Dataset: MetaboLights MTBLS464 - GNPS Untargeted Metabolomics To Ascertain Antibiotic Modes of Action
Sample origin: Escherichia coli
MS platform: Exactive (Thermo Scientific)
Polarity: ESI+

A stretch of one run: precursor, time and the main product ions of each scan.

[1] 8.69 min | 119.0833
58.0654 999
59.0732 660
60.0765 30

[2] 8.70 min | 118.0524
58.0654 999
59.0731 614
60.0765 25

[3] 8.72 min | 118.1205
58.0653 999
59.0731 593
60.0764 23

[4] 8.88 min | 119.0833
58.0654 999
59.0732 867
60.0765 41

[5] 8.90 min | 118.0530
58.0653 999
59.0731 749
60.0765 28

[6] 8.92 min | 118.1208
58.0653 999
59.0731 677
60.0765 27

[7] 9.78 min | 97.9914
53.0390 22
55.0546 884
56.9651 541
83.0855 999

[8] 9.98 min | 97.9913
53.0389 26
55.0545 817
56.9650 599
83.0854 999

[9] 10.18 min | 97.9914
53.0389 25
55.0546 839
56.9651 798
83.0855 999

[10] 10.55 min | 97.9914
55.0546 284
56.9651 999
83.0855 323

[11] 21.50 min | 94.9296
68.0496 24
71.0290 24
78.9970 38
88.0845 17
94.9296 999

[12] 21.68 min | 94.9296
53.9137 7
59.9784 7
67.0543 11
68.0495 18
78.9969 9
84.1053 8
90.9109 8
94.9296 999
